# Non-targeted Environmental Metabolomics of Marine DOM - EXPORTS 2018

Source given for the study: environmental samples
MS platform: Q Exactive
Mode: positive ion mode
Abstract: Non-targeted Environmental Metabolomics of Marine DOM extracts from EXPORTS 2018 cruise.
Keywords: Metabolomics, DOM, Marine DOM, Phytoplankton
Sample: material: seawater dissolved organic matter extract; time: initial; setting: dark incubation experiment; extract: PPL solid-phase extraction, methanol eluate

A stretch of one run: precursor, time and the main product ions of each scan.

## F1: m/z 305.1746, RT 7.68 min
<peak mz="119.086" i="14"/>
<peak mz="157.102" i="12"/>
<peak mz="159.117" i="15"/>
<peak mz="227.143" i="12"/>
<peak mz="241.159" i="14"/>
<peak mz="245.154" i="15"/>
<peak mz="259.170" i="21"/>
<peak mz="269.154" i="13"/>
<peak mz="287.164" i="50"/>
<peak mz="305.172" i="100"/>

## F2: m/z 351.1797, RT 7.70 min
<peak mz="95.086" i="13"/>
<peak mz="107.086" i="13"/>
<peak mz="273.149" i="15"/>
<peak mz="287.164" i="21"/>
<peak mz="291.158" i="16"/>
<peak mz="293.137" i="28"/>
<peak mz="305.175" i="15"/>
<peak mz="315.159" i="17"/>
<peak mz="333.170" i="29"/>
<peak mz="351.178" i="100"/>

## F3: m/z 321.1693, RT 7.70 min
<peak mz="107.086" i="9"/>
<peak mz="159.117" i="7"/>
<peak mz="243.138" i="7"/>
<peak mz="257.154" i="11"/>
<peak mz="261.148" i="8"/>
<peak mz="275.164" i="10"/>
<peak mz="285.148" i="8"/>
<peak mz="303.159" i="18"/>
<peak mz="303.196" i="6"/>
<peak mz="321.168" i="100"/>

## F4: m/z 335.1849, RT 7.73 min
<peak mz="107.086" i="23"/>
<peak mz="119.086" i="26"/>
<peak mz="133.101" i="19"/>
<peak mz="161.133" i="25"/>
<peak mz="189.127" i="33"/>
<peak mz="207.138" i="80"/>
<peak mz="271.169" i="20"/>
<peak mz="303.159" i="20"/>
<peak mz="317.176" i="34"/>
<peak mz="335.183" i="100"/>

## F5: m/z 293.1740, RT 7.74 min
<peak mz="121.101" i="11"/>
<peak mz="123.081" i="18"/>
<peak mz="137.096" i="12"/>
<peak mz="187.112" i="11"/>
<peak mz="205.156" i="17"/>
<peak mz="233.117" i="11"/>
<peak mz="247.169" i="15"/>
<peak mz="275.128" i="11"/>
<peak mz="275.163" i="24"/>
<peak mz="293.173" i="100"/>

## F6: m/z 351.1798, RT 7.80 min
<peak mz="107.086" i="12"/>
<peak mz="119.085" i="13"/>
<peak mz="121.101" i="13"/>
<peak mz="287.164" i="15"/>
<peak mz="293.136" i="29"/>
<peak mz="305.175" i="15"/>
<peak mz="315.165" i="13"/>
<peak mz="315.196" i="12"/>
<peak mz="333.169" i="23"/>
<peak mz="351.178" i="100"/>

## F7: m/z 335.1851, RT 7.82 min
<peak mz="107.086" i="11"/>
<peak mz="119.086" i="12"/>
<peak mz="123.080" i="11"/>
<peak mz="133.101" i="11"/>
<peak mz="171.117" i="12"/>
<peak mz="271.169" i="17"/>
<peak mz="289.181" i="12"/>
<peak mz="299.164" i="14"/>
<peak mz="317.175" i="27"/>
<peak mz="335.184" i="100"/>

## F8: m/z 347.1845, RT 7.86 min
<peak mz="93.070" i="3"/>
<peak mz="109.101" i="3"/>
<peak mz="119.086" i="3"/>
<peak mz="283.169" i="5"/>
<peak mz="287.164" i="3"/>
<peak mz="289.142" i="3"/>
<peak mz="301.180" i="5"/>
<peak mz="311.164" i="3"/>
<peak mz="329.175" i="11"/>
<peak mz="347.183" i="100"/>

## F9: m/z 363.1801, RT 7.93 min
<peak mz="95.086" i="9"/>
<peak mz="107.086" i="9"/>
<peak mz="171.117" i="9"/>
<peak mz="271.170" i="9"/>
<peak mz="299.164" i="16"/>
<peak mz="303.158" i="10"/>
<peak mz="317.176" i="12"/>
<peak mz="327.159" i="13"/>
<peak mz="345.169" i="24"/>
<peak mz="363.178" i="100"/>

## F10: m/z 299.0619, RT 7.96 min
<peak mz="95.086" i="13"/>
<peak mz="97.065" i="15"/>
<peak mz="107.086" i="11"/>
<peak mz="109.101" i="13"/>
<peak mz="119.085" i="12"/>
<peak mz="121.101" i="13"/>
<peak mz="123.080" i="12"/>
<peak mz="155.107" i="15"/>
<peak mz="283.031" i="12"/>
<peak mz="299.062" i="100"/>

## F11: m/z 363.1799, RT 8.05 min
<peak mz="107.086" i="9"/>
<peak mz="123.080" i="10"/>
<peak mz="285.148" i="9"/>
<peak mz="299.165" i="14"/>
<peak mz="303.158" i="10"/>
<peak mz="317.175" i="11"/>
<peak mz="327.160" i="10"/>
<peak mz="345.169" i="21"/>
<peak mz="345.206" i="10"/>
<peak mz="363.178" i="100"/>

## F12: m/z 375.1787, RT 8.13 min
<peak mz="97.065" i="7"/>
<peak mz="99.044" i="7"/>
<peak mz="107.086" i="6"/>
<peak mz="119.086" i="6"/>
<peak mz="329.174" i="6"/>
<peak mz="339.196" i="6"/>
<peak mz="343.153" i="5"/>
<peak mz="357.170" i="10"/>
<peak mz="357.209" i="11"/>
<peak mz="375.178" i="100"/>

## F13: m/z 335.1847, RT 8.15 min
<peak mz="95.085" i="12"/>
<peak mz="107.086" i="14"/>
<peak mz="121.101" i="13"/>
<peak mz="123.080" i="16"/>
<peak mz="257.154" i="14"/>
<peak mz="271.169" i="21"/>
<peak mz="289.180" i="12"/>
<peak mz="299.164" i="12"/>
<peak mz="317.175" i="31"/>
<peak mz="335.183" i="100"/>

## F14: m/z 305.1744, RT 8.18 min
<peak mz="107.086" i="11"/>
<peak mz="109.065" i="14"/>
<peak mz="133.101" i="10"/>
<peak mz="145.101" i="10"/>
<peak mz="151.075" i="11"/>
<peak mz="159.117" i="13"/>
<peak mz="259.169" i="16"/>
<peak mz="269.153" i="10"/>
<peak mz="287.164" i="32"/>
<peak mz="305.172" i="100"/>

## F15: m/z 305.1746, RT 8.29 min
<peak mz="83.086" i="9"/>
<peak mz="119.086" i="10"/>
<peak mz="123.080" i="12"/>
<peak mz="203.107" i="24"/>
<peak mz="241.159" i="12"/>
<peak mz="245.117" i="10"/>
<peak mz="245.154" i="13"/>
<peak mz="259.169" i="16"/>
<peak mz="287.164" i="25"/>
<peak mz="305.172" i="100"/>

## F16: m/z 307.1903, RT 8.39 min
<peak mz="95.086" i="13"/>
<peak mz="107.085" i="11"/>
<peak mz="109.065" i="13"/>
<peak mz="109.101" i="12"/>
<peak mz="133.101" i="11"/>
<peak mz="159.117" i="11"/>
<peak mz="161.132" i="10"/>
<peak mz="229.123" i="23"/>
<peak mz="289.180" i="22"/>
<peak mz="307.189" i="100"/>

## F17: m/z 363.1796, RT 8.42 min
<peak mz="90.977" i="13"/>
<peak mz="107.086" i="10"/>
<peak mz="109.101" i="10"/>
<peak mz="119.086" i="11"/>
<peak mz="149.096" i="11"/>
<peak mz="299.164" i="11"/>
<peak mz="317.174" i="14"/>
<peak mz="345.168" i="18"/>
<peak mz="345.207" i="13"/>
<peak mz="363.177" i="100"/>

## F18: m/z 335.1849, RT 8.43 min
<peak mz="105.070" i="15"/>
<peak mz="107.085" i="24"/>
<peak mz="119.086" i="17"/>
<peak mz="161.133" i="19"/>
<peak mz="171.117" i="15"/>
<peak mz="207.138" i="41"/>
<peak mz="271.170" i="16"/>
<peak mz="303.160" i="17"/>
<peak mz="317.175" i="25"/>
<peak mz="335.183" i="100"/>

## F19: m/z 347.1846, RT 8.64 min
<peak mz="97.065" i="4"/>
<peak mz="99.044" i="4"/>
<peak mz="107.085" i="5"/>
<peak mz="121.101" i="6"/>
<peak mz="159.117" i="8"/>
<peak mz="171.117" i="5"/>
<peak mz="205.122" i="6"/>
<peak mz="287.163" i="4"/>
<peak mz="329.174" i="13"/>
<peak mz="347.183" i="100"/>

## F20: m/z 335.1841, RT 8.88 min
<peak mz="97.065" i="14"/>
<peak mz="109.101" i="14"/>
<peak mz="123.081" i="13"/>
<peak mz="203.105" i="20"/>
<peak mz="257.154" i="25"/>
<peak mz="271.170" i="14"/>
<peak mz="285.148" i="15"/>
<peak mz="289.181" i="15"/>
<peak mz="303.157" i="15"/>
<peak mz="335.183" i="100"/>

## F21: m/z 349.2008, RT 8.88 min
<peak mz="193.086" i="28"/>
<peak mz="211.149" i="24"/>
<peak mz="219.102" i="35"/>
<peak mz="221.117" i="25"/>
<peak mz="257.154" i="55"/>
<peak mz="275.165" i="26"/>
<peak mz="285.184" i="34"/>
<peak mz="313.180" i="27"/>
<peak mz="331.190" i="45"/>
<peak mz="349.199" i="100"/>

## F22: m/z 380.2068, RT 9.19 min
<peak mz="95.049" i="30"/>
<peak mz="97.065" i="50"/>
<peak mz="99.044" i="44"/>
<peak mz="107.086" i="30"/>
<peak mz="123.081" i="32"/>
<peak mz="177.127" i="69"/>
<peak mz="287.164" i="78"/>
<peak mz="339.157" i="30"/>
<peak mz="362.197" i="100"/>
<peak mz="380.210" i="57"/>

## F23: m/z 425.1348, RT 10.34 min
<peak mz="123.042" i="9"/>
<peak mz="123.081" i="2"/>
<peak mz="137.057" i="3"/>
<peak mz="179.068" i="2"/>
<peak mz="181.084" i="3"/>
<peak mz="193.084" i="2"/>
<peak mz="195.100" i="3"/>
<peak mz="237.110" i="11"/>
<peak mz="295.151" i="3"/>
<peak mz="357.147" i="100"/>

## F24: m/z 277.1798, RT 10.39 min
<peak mz="81.070" i="8"/>
<peak mz="119.086" i="9"/>
<peak mz="123.080" i="12"/>
<peak mz="151.112" i="20"/>
<peak mz="161.096" i="38"/>
<peak mz="165.055" i="10"/>
<peak mz="203.107" i="25"/>
<peak mz="219.138" i="9"/>
<peak mz="221.117" i="21"/>
<peak mz="277.178" i="100"/>

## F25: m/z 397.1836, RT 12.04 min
<peak mz="123.042" i="49"/>
<peak mz="137.057" i="18"/>
<peak mz="179.068" i="9"/>
<peak mz="193.084" i="24"/>
<peak mz="207.099" i="18"/>
<peak mz="209.078" i="100"/>
<peak mz="237.110" i="48"/>
<peak mz="267.120" i="25"/>
<peak mz="323.146" i="10"/>
<peak mz="397.181" i="79"/>

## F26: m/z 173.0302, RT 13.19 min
<peak mz="90.903" i="5"/>
<peak mz="97.008" i="2"/>
<peak mz="99.003" i="11"/>
<peak mz="122.019" i="62"/>
<peak mz="131.930" i="4"/>
<peak mz="132.004" i="19"/>
<peak mz="145.035" i="2"/>
<peak mz="149.941" i="12"/>
<peak mz="150.014" i="100"/>
<peak mz="173.030" i="4"/>

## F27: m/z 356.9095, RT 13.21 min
<peak mz="80.948" i="3"/>
<peak mz="90.977" i="100"/>
<peak mz="123.042" i="4"/>
<peak mz="209.079" i="2"/>
<peak mz="220.935" i="74"/>
<peak mz="288.922" i="31"/>

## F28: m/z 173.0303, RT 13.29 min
<peak mz="90.903" i="5"/>
<peak mz="97.008" i="2"/>
<peak mz="99.003" i="11"/>
<peak mz="122.019" i="63"/>
<peak mz="131.930" i="5"/>
<peak mz="132.004" i="19"/>
<peak mz="149.940" i="14"/>
<peak mz="150.014" i="100"/>
<peak mz="173.030" i="3"/>

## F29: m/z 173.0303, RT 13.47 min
<peak mz="90.903" i="13"/>
<peak mz="97.008" i="3"/>
<peak mz="99.003" i="10"/>
<peak mz="122.019" i="61"/>
<peak mz="131.930" i="12"/>
<peak mz="132.004" i="18"/>
<peak mz="149.940" i="37"/>
<peak mz="149.980" i="3"/>
<peak mz="150.014" i="100"/>
<peak mz="167.951" i="3"/>
